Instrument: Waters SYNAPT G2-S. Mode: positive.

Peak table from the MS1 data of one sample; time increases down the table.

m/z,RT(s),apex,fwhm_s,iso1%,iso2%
572.2909,511,1.5e3,64,-,-
126.9600,516,1.6e3,133,-,-
646.3336,516,1.4e3,60,-,-
815.6838,516,1.0e3,42,-,-
365.2673,520,8.8e2,38,-,-
653.5414,524,1.0e3,71,-,-
813.5174,524,8.8e2,63,-,-
666.3604,529,1.5e3,26,-,-
165.9911,532,1.5e3,98,-,-
623.3487,532,1.3e3,55,-,-
746.4220,546,1.5e3,39,-,-
750.4111,550,9.8e2,25,-,-
786.4508,554,1.5e3,47,-,-
728.4006,559,1.2e3,30,-,-
783.6402,562,1.1e3,43,-,-
820.4618,567,1.6e3,21,-,-
750.5418,567,1.5e3,51,-,-
714.5056,567,1.1e3,26,-,-
810.4863,571,1.7e3,60,-,-
783.5120,571,1.6e3,47,-,-
264.2683,571,1.6e3,34,-,-
810.5027,571,1.5e3,42,-,-
763.5042,571,1.4e3,34,-,-
705.5851,571,1.1e3,23,-,-
842.4789,571,9.7e2,26,-,-
802.5262,576,1.3e3,43,-,-
845.5116,580,1.4e3,34,-,-
382.3155,580,1.2e3,62,-,-
174.1282,580,1.2e3,64,-,-
689.5560,580,1.2e3,16,-,-
765.4688,584,1.6e3,17,-,-
199.1804,584,1.6e3,77,-,-
317.1202,584,1.3e3,30,-,-
273.1675,584,1.3e3,41,-,-
782.6274,584,1.3e3,47,-,-
136.0216,584,1.1e3,33,-,-
187.1259,584,9.1e2,43,-,-
806.0607,589,1.3e3,21,-,-
837.4984,589,1.1e3,33,-,-
301.0749,592,1.0e3,17,-,-
819.5688,597,1.4e3,22,-,-
766.5745,601,7.1e2,16,-,-
662.4372,606,1.6e3,20,-,-
758.5148,606,9.1e2,41,-,-
759.1079,606,6.2e2,17,-,-
758.6804,609,1.2e3,25,-,-
758.4936,609,1.0e3,25,50,-
759.6809,609,9.8e2,20,58,-
759.9272,609,9.2e2,20,-,-
760.0962,609,8.4e2,24,-,-
759.0613,609,7.5e2,24,-,-
801.5427,609,5.5e2,52,-,-
760.6571,609,5.2e2,20,-,-
760.4713,609,4.6e2,45,-,-
758.9342,609,3.9e2,20,-,-
770.0637,613,7.9e2,29,-,-
759.4822,613,4.7e2,25,120,-
760.0356,613,4.2e2,29,-,-
781.5999,617,1.4e3,15,-,-
759.5079,617,1.1e3,33,-,-
728.5143,617,9.2e2,24,-,-
759.6937,617,8.1e2,29,-,-
760.0717,617,8.1e2,37,-,-
772.5269,617,7.7e2,33,-,-
778.5375,617,6.9e2,32,-,-
782.2840,617,6.8e2,20,-,-
759.1263,617,5.8e2,20,-,-
778.4737,617,5.1e2,52,-,-
760.0548,617,4.9e2,20,-,-
759.8845,617,4.9e2,33,94,-
806.4998,621,1.1e3,36,-,-
810.5137,621,9.5e2,40,51,-
753.5809,621,8.7e2,33,-,-
831.5718,621,7.9e2,37,-,-
808.0798,621,7.1e2,33,-,-
780.6083,621,6.6e2,33,-,-
759.9536,621,6.6e2,40,-,-
759.7695,621,6.4e2,20,-,-
735.5760,621,6.4e2,50,-,-
759.9982,621,5.6e2,29,-,-
786.5226,621,5.4e2,49,-,-
285.2207,626,1.2e3,17,-,-
125.0714,626,3.9e2,146,-,-
139.0982,626,3.6e2,154,-,-
789.5351,629,1.0e3,73,-,-
821.5094,629,9.1e2,33,-,-
339.2892,629,7.2e2,33,-,-
764.5136,634,1.4e3,80,-,-
812.5143,634,1.3e3,32,-,-
447.2876,634,9.9e2,25,-,-
744.5633,634,7.7e2,24,-,-
164.1184,634,4.9e2,136,-,-
744.5356,634,4.9e2,41,-,-
811.5311,634,4.8e2,40,-,-
815.6148,634,4.0e2,20,-,-
177.1137,634,3.3e2,32,-,-
326.3780,638,5.8e2,173,-,-
301.0740,638,5.5e2,149,-,-
774.5336,638,4.0e2,25,-,-
812.5460,641,1.5e3,49,-,-
